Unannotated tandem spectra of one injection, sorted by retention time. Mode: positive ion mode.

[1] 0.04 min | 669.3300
277.3124 / 9
295.3353 / 75
340.0009 / 22
611.2799 / 4
633.4987 / 7
650.8120 / 6
652.2549 / 100

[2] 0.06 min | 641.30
249.1620 / 4
267.2181 / 58
285.0023 / 4
340.0765 / 24
622.2546 / 6
623.5154 / 25
624.3015 / 100

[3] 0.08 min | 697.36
305.2731 / 17
323.3241 / 100
339.9755 / 26
511.4835 / 5
593.2768 / 5
678.5913 / 8
679.5623 / 29
680.3575 / 70

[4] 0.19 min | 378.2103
97.0303 / 99
99.0520 / 77
115.1084 / 49
122.9305 / 34
157.1126 / 67
290.0614 / 35
315.0373 / 100
333.2282 / 64
360.4119 / 44
361.1451 / 54

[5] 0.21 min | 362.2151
97.0518 / 39
99.0359 / 38
123.1329 / 28
141.0795 / 25
156.9512 / 38
232.1604 / 42
299.0017 / 44
317.2272 / 69
326.9955 / 27
345.1545 / 100

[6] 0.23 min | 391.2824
113.0882 / 30
149.0708 / 88
167.0400 / 19
261.0873 / 17
279.1757 / 100
307.2126 / 7
328.0235 / 5
333.3804 / 5
373.1739 / 21
374.1227 / 14

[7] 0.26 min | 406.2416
97.0193 / 17
99.0418 / 23
111.0596 / 28
276.2040 / 100
325.2983 / 20
343.0349 / 43
361.1701 / 22
370.9462 / 21
388.2890 / 53
389.2816 / 67

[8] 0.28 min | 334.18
97.0841 / 51
101.1026 / 47
123.0601 / 39
170.9509 / 75
183.0416 / 43
271.2046 / 39
274.9231 / 51
289.2044 / 44
316.1185 / 100
317.1498 / 92

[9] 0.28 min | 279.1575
149.0226 / 100
151.9931 / 8
261.1851 / 9
279.1547 / 18

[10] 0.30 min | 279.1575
149.0192 / 23
205.0019 / 100
219.2154 / 4
233.2261 / 4
261.0894 / 21

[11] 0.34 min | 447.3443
85.1162 / 27
99.0776 / 30
141.0856 / 81
288.3396 / 11
289.1615 / 100
307.1920 / 32
384.1781 / 12
402.4392 / 14
430.2975 / 13
431.0865 / 11

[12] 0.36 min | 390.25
99.0110 / 16
123.0664 / 16
169.1591 / 17
260.1498 / 38
309.1423 / 17
327.0920 / 98
330.3399 / 18
345.2041 / 100
372.2968 / 34
373.1901 / 28

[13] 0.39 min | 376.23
157.0425 / 17
169.0557 / 20
246.2154 / 32
293.3082 / 17
295.1300 / 21
313.1748 / 82
331.1823 / 100
341.2125 / 15
358.2087 / 51
359.1837 / 44

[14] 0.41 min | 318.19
97.0929 / 30
113.0903 / 23
156.9861 / 40
215.0583 / 17
255.1146 / 51
258.0873 / 18
273.2291 / 74
283.0836 / 33
300.3208 / 27
301.1321 / 100

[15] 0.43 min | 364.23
101.0898 / 20
115.0302 / 39
123.0654 / 40
157.1062 / 27
168.9978 / 44
261.2343 / 20
318.3444 / 22
319.3553 / 24
346.3279 / 100
347.3033 / 31

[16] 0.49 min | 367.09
293.2307 / 5
307.2378 / 6
308.9918 / 100
323.3522 / 5
331.2610 / 5
340.0141 / 40
349.1617 / 23

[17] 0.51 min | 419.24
275.2156 / 27
289.3293 / 18
293.3319 / 34
359.0454 / 36
361.2659 / 20
363.3786 / 18
374.2537 / 59
389.2222 / 22
401.1748 / 44
402.2212 / 100

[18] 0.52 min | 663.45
439.2002 / 5
495.2629 / 71
551.3257 / 100
607.3876 / 50
663.4500 / 10

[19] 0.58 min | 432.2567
288.9223 / 33
293.2188 / 29
307.2792 / 30
320.8799 / 47
370.2856 / 32
372.9206 / 34
387.2474 / 47
388.1968 / 100
415.2225 / 80
416.3289 / 96

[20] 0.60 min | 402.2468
127.0908 / 17
197.0823 / 22
302.2048 / 16
340.1514 / 36
343.1041 / 33
358.3188 / 45
359.0696 / 43
367.3778 / 16
385.0676 / 100
386.1848 / 93

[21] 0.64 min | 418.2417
123.0046 / 11
157.1818 / 12
169.1640 / 10
337.2002 / 17
355.1167 / 30
358.8982 / 10
373.2146 / 35
383.2512 / 17
400.2285 / 21
401.3273 / 100

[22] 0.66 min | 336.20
72.9188 / 17
115.1208 / 33
123.1509 / 44
248.2355 / 23
273.2574 / 41
276.3318 / 23
291.2058 / 54
301.2656 / 51
318.2047 / 100
319.3101 / 76

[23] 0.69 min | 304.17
111.0485 / 12
123.0641 / 12
219.0782 / 12
227.1047 / 16
229.0833 / 11
241.1843 / 31
259.2355 / 25
269.2041 / 14
286.1565 / 25
287.1019 / 100

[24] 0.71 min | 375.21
233.2495 / 33
270.1947 / 43
285.2714 / 38
301.0051 / 28
317.2599 / 33
330.3895 / 76
347.1660 / 35
356.8940 / 100
357.7169 / 81
358.4283 / 46

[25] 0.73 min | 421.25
153.1616 / 17
155.0259 / 14
223.1045 / 16
303.2010 / 20
361.2427 / 36
363.2316 / 15
375.3970 / 29
376.3191 / 100
403.2492 / 58
404.2947 / 61

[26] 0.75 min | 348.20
113.1346 / 34
115.1102 / 32
126.8906 / 27
157.0731 / 30
203.0751 / 42
285.1661 / 46
313.3008 / 24
330.1021 / 58
331.2615 / 100
348.2035 / 37

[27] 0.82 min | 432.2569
113.0991 / 24
123.1083 / 12
171.0302 / 14
320.9631 / 9
323.0304 / 9
369.2917 / 26
387.3020 / 45
397.2747 / 26
414.1904 / 13
415.2924 / 100

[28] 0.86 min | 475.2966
346.0325 / 29
377.0930 / 30
411.8272 / 28
413.0796 / 23
415.0932 / 38
418.3733 / 22
419.2640 / 100
440.1478 / 30
456.8341 / 47
458.1807 / 52

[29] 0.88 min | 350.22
138.9458 / 25
169.1668 / 21
220.0732 / 19
271.2942 / 17
276.2552 / 43
287.0304 / 33
305.2870 / 34
315.0833 / 76
332.1999 / 100
333.0335 / 26

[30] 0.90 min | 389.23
143.0322 / 14
216.2188 / 11
326.2004 / 26
329.0027 / 22
331.1200 / 22
344.2879 / 35
345.0930 / 20
353.1771 / 18
371.0614 / 67
372.2213 / 100

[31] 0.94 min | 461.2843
99.1349 / 67
155.1740 / 57
197.0458 / 29
271.0840 / 29
289.0488 / 56
303.2788 / 42
307.2492 / 40
321.2607 / 32
443.0770 / 66
444.1316 / 100

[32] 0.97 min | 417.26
319.1662 / 27
354.3160 / 33
357.0449 / 34
359.2535 / 54
361.2451 / 53
369.2637 / 25
372.0802 / 72
381.0778 / 30
399.2878 / 100
400.3244 / 90

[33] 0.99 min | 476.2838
193.1830 / 19
357.1772 / 19
403.1183 / 31
417.2488 / 39
419.2738 / 50
432.4091 / 28
441.8413 / 21
442.4480 / 27
459.3348 / 95
460.3560 / 100

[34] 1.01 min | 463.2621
113.0443 / 34
125.0517 / 21
157.1756 / 29
334.2457 / 65
343.9619 / 27
362.2787 / 24
401.3014 / 43
419.3328 / 42
429.1190 / 34
447.2474 / 100

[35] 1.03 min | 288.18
106.0855 / 100
217.9657 / 4
227.1996 / 29
257.9277 / 6

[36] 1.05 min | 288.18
101.1037 / 9
106.0662 / 92
121.1368 / 9
123.1100 / 42
155.0304 / 8
225.2704 / 16
235.0684 / 9
243.0927 / 17
253.1617 / 33
271.1807 / 100

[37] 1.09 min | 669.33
252.0509 / 7
295.3675 / 55
340.0056 / 17
539.4203 / 10
609.3035 / 8
625.1460 / 8
634.2700 / 9
649.8961 / 12
651.1475 / 24
652.2487 / 100

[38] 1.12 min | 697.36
305.3741 / 14
323.3401 / 100
340.0776 / 31
511.2344 / 10
512.4847 / 11
637.3818 / 15
651.5249 / 12
661.1335 / 11
679.8355 / 35
680.4782 / 83

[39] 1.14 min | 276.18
134.9901 / 6
169.1423 / 4
213.1490 / 11
231.1574 / 4
234.1530 / 5
234.8809 / 11
241.1371 / 21
258.1254 / 42
259.1674 / 100

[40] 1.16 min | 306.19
141.0640 / 26
183.0619 / 16
246.2735 / 19
249.3144 / 15
260.2821 / 18
261.2119 / 15
265.0847 / 16
271.0114 / 33
288.1876 / 65
289.2215 / 100

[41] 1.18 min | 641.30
267.3347 / 38
340.0020 / 31
439.3665 / 16
452.9840 / 14
454.6618 / 17
509.2195 / 14
557.5289 / 12
582.8896 / 22
623.1380 / 41
624.2312 / 100

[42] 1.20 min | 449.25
170.0475 / 21
318.7958 / 23
351.2431 / 17
386.4212 / 22
403.9815 / 27
404.9859 / 19
414.3094 / 27
431.1056 / 100
432.1179 / 42
432.8857 / 25

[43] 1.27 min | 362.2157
97.1250 / 15
99.1297 / 12
113.0865 / 17
138.8325 / 14
232.0238 / 15
281.1586 / 8
299.1884 / 33
317.3672 / 24
344.0021 / 25
345.2696 / 100

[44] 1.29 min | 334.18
101.1372 / 29
115.1031 / 31
167.1968 / 21
169.1085 / 23
183.0253 / 18
243.0827 / 22
289.2993 / 18
299.2731 / 22
316.2960 / 63
317.2644 / 100

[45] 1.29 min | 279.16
109.1007 / 14
149.0223 / 100
180.9341 / 12
279.1569 / 38

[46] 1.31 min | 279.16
149.0686 / 18
205.1001 / 100
261.1266 / 24

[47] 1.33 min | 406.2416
97.1014 / 26
99.0528 / 39
123.1151 / 33
187.1512 / 25
276.1250 / 100
343.2339 / 58
361.2553 / 39
371.2454 / 21
388.3040 / 62
389.1476 / 94

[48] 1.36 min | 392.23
99.1088 / 41
149.0841 / 84
150.0390 / 40
279.2687 / 30
280.1607 / 53
329.2990 / 34
347.2800 / 38
357.2473 / 45
374.2317 / 100
375.1592 / 97

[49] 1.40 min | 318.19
99.0600 / 17
113.1126 / 18
115.1423 / 8
125.0756 / 10
157.1120 / 25
255.2518 / 12
273.1465 / 22
283.1830 / 14
300.0355 / 9
301.1533 / 100

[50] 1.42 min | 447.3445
141.0730 / 86
149.0619 / 7
289.1362 / 100
307.2862 / 26
317.0306 / 5
429.2050 / 16
430.2308 / 6
431.2358 / 9

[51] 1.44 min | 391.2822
149.0577 / 100
167.0842 / 21
261.3269 / 11
279.1683 / 97
327.9563 / 8
331.1273 / 9
355.2302 / 10
356.4236 / 8
373.2651 / 31
374.0913 / 12

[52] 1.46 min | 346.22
213.1866 / 5
214.0676 / 5
226.9697 / 7
264.1315 / 5
283.2818 / 21
287.0836 / 5
293.1592 / 7
301.0997 / 36
311.2428 / 17
329.1954 / 100

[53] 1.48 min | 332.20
97.0383 / 6
169.1526 / 12
185.1679 / 14
209.2260 / 11
255.0782 / 9
269.1683 / 13
287.0864 / 27
297.1812 / 10
313.8179 / 10
315.2967 / 100

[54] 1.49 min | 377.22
143.8746 / 100
254.7637 / 89
276.1520 / 76

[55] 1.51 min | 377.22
109.1171 / 16
157.2035 / 20
273.0239 / 20
302.9940 / 23
332.0477 / 24
342.2083 / 24
359.1448 / 100
360.2212 / 85
361.1779 / 19
367.8172 / 20

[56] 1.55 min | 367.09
181.1841 / 5
265.0445 / 6
279.2675 / 6
293.3581 / 5
307.1937 / 6
309.0398 / 100
321.3394 / 7
340.0640 / 27
349.3302 / 61
350.0974 / 11

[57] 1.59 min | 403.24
186.1143 / 26
255.1739 / 70
304.9547 / 31
329.2219 / 35
358.3492 / 48
368.1951 / 24
374.9642 / 24
385.1331 / 97
386.0243 / 100
387.1579 / 21

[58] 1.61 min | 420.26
95.1280 / 25
99.0547 / 45
123.1206 / 40
167.1889 / 25
275.0461 / 27
339.0134 / 38
357.2322 / 100
375.2844 / 89
385.3828 / 38
403.2556 / 100

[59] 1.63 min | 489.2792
241.2646 / 14
253.2559 / 13
387.2233 / 12
391.1525 / 21
431.0371 / 22
444.2411 / 14
445.0718 / 17
471.1891 / 100
472.2483 / 49
480.8907 / 12

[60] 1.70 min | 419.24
165.0873 / 19
275.2075 / 36
321.1824 / 21
345.1899 / 18
356.3384 / 27
359.2034 / 38
374.3336 / 29
375.2393 / 27
401.1230 / 100
402.2501 / 67

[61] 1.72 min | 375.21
256.9020 / 25
293.2043 / 32
312.0261 / 32
316.2182 / 23
321.1755 / 19
331.2107 / 37
339.1972 / 17
340.1546 / 27
357.4233 / 64
358.3961 / 100

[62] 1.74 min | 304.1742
101.1238 / 7
113.1127 / 7
149.1087 / 10
211.2342 / 6
223.2524 / 6
241.2028 / 17
259.1970 / 18
269.2070 / 17
286.1844 / 26
287.2129 / 100

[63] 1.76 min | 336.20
115.0507 / 24
131.0610 / 14
157.0998 / 10
171.1567 / 10
218.0152 / 11
277.0593 / 11
291.0732 / 23
300.3167 / 13
318.2326 / 100
319.2417 / 36

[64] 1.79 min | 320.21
97.0846 / 11
99.1229 / 10
139.0622 / 8
157.1036 / 20
159.1384 / 8
173.1903 / 10
257.1587 / 14
275.2784 / 23
302.1795 / 14
303.2034 / 100

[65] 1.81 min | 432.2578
125.1283 / 23
141.1444 / 27
157.1960 / 24
225.1980 / 23
371.2550 / 66
383.2860 / 22
389.2215 / 64
399.2973 / 34
415.9212 / 25
417.2466 / 100

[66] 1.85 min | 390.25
99.0525 / 18
260.1489 / 22
306.1651 / 15
309.2568 / 18
327.1713 / 27
330.2001 / 15
345.2671 / 56
355.2130 / 24
372.2096 / 37
373.2607 / 100

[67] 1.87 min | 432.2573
275.2408 / 27
289.1799 / 56
307.2324 / 24
370.3448 / 18
373.1705 / 22
388.1986 / 47
389.0911 / 30
396.7382 / 22
415.1277 / 66
416.2481 / 100

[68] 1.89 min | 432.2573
99.1263 / 8
157.1445 / 7
171.1313 / 10
329.2732 / 12
341.1666 / 7
369.2486 / 25
387.3158 / 25
397.2948 / 10
414.2093 / 18
415.1962 / 100

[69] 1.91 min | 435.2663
141.0255 / 15
157.1430 / 14
181.1641 / 16
306.1935 / 27
362.2429 / 15
373.2784 / 24
391.3066 / 100
401.1373 / 27
418.2721 / 60
419.0741 / 42

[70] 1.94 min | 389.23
242.8849 / 11
267.2064 / 11
270.9116 / 18
275.3268 / 14
329.1758 / 33
344.2427 / 16
345.0616 / 11
353.2585 / 10
371.2716 / 100
372.2153 / 41

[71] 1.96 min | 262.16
99.0938 / 6
127.1572 / 5
165.1348 / 14
169.1610 / 7
185.1857 / 9
203.0792 / 11
220.8430 / 8
227.1603 / 29
243.1068 / 6
245.1678 / 100

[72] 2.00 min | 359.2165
261.0807 / 18
296.0413 / 29
296.9638 / 21
301.1349 / 24
302.3188 / 17
303.1104 / 18
314.1991 / 44
330.8872 / 20
341.1906 / 100
342.4086 / 40

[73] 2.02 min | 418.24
111.1442 / 8
137.1767 / 14
313.2618 / 10
337.0466 / 9
355.1032 / 28
372.3265 / 9
373.2592 / 41
383.2434 / 18
400.2592 / 49
401.1713 / 100

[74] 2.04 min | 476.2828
373.1615 / 23
379.0955 / 20
380.1846 / 28
403.1671 / 32
405.2138 / 20
419.1718 / 23
432.9373 / 50
442.1326 / 21
459.2551 / 100
460.1982 / 50

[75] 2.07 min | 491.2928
252.2838 / 19
361.2964 / 18
387.1898 / 22
403.4042 / 27
409.6896 / 19
415.3705 / 17
445.4605 / 15
473.3583 / 100
474.4073 / 84
476.4127 / 20

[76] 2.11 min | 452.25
101.1040 / 23
137.1475 / 20
354.2952 / 23
362.0110 / 23
367.0204 / 21
393.0652 / 60
416.9685 / 35
426.9389 / 19
434.3247 / 91
435.3145 / 100

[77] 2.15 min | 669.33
277.1476 / 8
295.3120 / 100
340.0065 / 25
463.4902 / 7
483.7251 / 10
610.2496 / 8
611.2601 / 15
651.0207 / 35
652.4263 / 83
655.9360 / 7

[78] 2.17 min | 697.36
340.0211 / 59
419.1219 / 19
511.2499 / 21
513.3413 / 15
515.6833 / 17
567.0484 / 27
653.0276 / 18
678.9085 / 47
679.6887 / 19
680.6092 / 100

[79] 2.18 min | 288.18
106.0856 / 100
110.9674 / 5
186.9109 / 5
201.0484 / 5
227.1999 / 23

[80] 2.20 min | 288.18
106.0959 / 100
183.1528 / 6
210.9447 / 5
243.2088 / 10
253.1232 / 8
270.0954 / 15
271.1522 / 69

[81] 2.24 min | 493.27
123.1623 / 20
303.1615 / 20
307.3031 / 19
395.3088 / 31
405.1606 / 26
433.1810 / 24
448.2989 / 50
474.7105 / 34
475.3366 / 100
476.1659 / 25

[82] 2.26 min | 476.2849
169.0172 / 8
346.1419 / 22
395.2749 / 8
399.1973 / 14
413.2558 / 20
420.3129 / 9
431.2591 / 20
441.3062 / 23
458.2272 / 14
459.2353 / 100

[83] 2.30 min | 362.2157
97.0453 / 21
99.0932 / 21
113.0615 / 29
115.1096 / 22
123.1243 / 14
299.1242 / 25
302.1304 / 12
317.0853 / 35
327.1701 / 13
345.2037 / 100

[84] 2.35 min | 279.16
149.0316 / 24
203.1670 / 5
205.0340 / 100
243.3046 / 5
261.2345 / 29

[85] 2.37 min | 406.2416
99.1346 / 21
123.1163 / 24
219.0617 / 33
243.0310 / 26
276.2430 / 99
325.1614 / 20
343.1854 / 50
361.1695 / 40
388.3043 / 87
389.2266 / 100

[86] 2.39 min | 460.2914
289.2103 / 43
303.1029 / 42
307.3663 / 22
402.9820 / 62
416.2828 / 39
417.2205 / 21
426.4511 / 23
442.9747 / 100
443.7227 / 29
444.3354 / 67

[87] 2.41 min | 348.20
115.0809 / 11
190.0048 / 11
214.9440 / 16
225.1758 / 11
285.2356 / 24
303.2637 / 19
313.2289 / 22
320.2633 / 12
330.1830 / 71
331.2693 / 100

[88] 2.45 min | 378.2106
97.0686 / 50
99.0981 / 79
101.1157 / 46
113.1003 / 66
123.1534 / 45
125.1480 / 36
156.8728 / 38
248.2571 / 40
315.2036 / 53
361.3280 / 100

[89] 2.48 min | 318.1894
97.0845 / 18
99.0419 / 18
113.1350 / 17
115.1202 / 11
125.0404 / 11
157.0466 / 26
255.1440 / 10
273.2164 / 12
300.1430 / 13
301.1358 / 100

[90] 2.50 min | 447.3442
141.0944 / 68
149.0326 / 8
289.1089 / 100
307.2618 / 32
384.3455 / 6
402.4543 / 5
429.3163 / 19
430.3047 / 16
431.1231 / 11

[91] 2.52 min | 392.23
97.0461 / 24
113.1069 / 43
114.1522 / 26
149.1326 / 56
157.1043 / 25
262.1940 / 24
280.1689 / 38
347.1931 / 38
374.3407 / 100
375.2319 / 67

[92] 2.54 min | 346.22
113.1391 / 11
185.2236 / 10
187.1823 / 10
201.2224 / 14
261.2016 / 10
283.2546 / 35
301.2334 / 35
310.9128 / 20
318.3082 / 14
329.2201 / 100

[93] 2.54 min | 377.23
142.9380 / 34
144.0624 / 61
164.9223 / 30
198.8938 / 56
276.8608 / 31
278.8495 / 100
279.9776 / 40
296.8610 / 40
316.0627 / 29
367.2984 / 31

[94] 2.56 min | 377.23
247.2970 / 11
278.9541 / 20
280.0163 / 8
289.2199 / 11
321.2349 / 8
332.0495 / 14
333.2474 / 18
342.1422 / 32
359.1202 / 100
360.2043 / 70

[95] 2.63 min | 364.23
101.0867 / 13
115.0765 / 13
191.1827 / 13
234.2593 / 9
251.2180 / 27
276.2343 / 12
301.2325 / 16
329.1831 / 12
346.2310 / 100
347.1995 / 44

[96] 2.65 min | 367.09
123.0659 / 6
268.9737 / 36
269.9109 / 8
307.2772 / 6
309.0720 / 100
321.1420 / 11
331.3382 / 19
340.1089 / 40
349.1592 / 53
349.9905 / 23

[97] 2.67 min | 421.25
239.0353 / 13
324.1404 / 16
341.2683 / 16
363.3543 / 12
376.2548 / 91
385.2374 / 20
386.3623 / 16
403.1948 / 100
404.1165 / 87
412.9464 / 42

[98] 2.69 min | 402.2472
153.1435 / 6
202.1826 / 16
305.2202 / 5
340.2448 / 8
341.2386 / 7
357.3361 / 7
358.2764 / 14
375.3252 / 5
385.3123 / 54
386.2740 / 100

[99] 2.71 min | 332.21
146.1660 / 9
169.0277 / 7
255.0979 / 6
269.2338 / 22
286.2056 / 10
287.1325 / 21
297.2052 / 25
300.1376 / 11
314.1472 / 63
315.1541 / 100

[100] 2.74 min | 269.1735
109.1006 / 38
123.1163 / 29
153.0904 / 23
163.1475 / 39
165.1631 / 70
205.1581 / 22
209.1528 / 100
233.1527 / 25
251.1633 / 31
269.1736 / 59

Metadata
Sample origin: Homo sapiens
MS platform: LTQ Orbitrap Velos
Study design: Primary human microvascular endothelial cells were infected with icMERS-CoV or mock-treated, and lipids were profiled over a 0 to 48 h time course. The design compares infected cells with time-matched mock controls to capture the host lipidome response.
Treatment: mock infection
Extract: MPLEx chloroform phase (lipids)
Time: 12 h
Method: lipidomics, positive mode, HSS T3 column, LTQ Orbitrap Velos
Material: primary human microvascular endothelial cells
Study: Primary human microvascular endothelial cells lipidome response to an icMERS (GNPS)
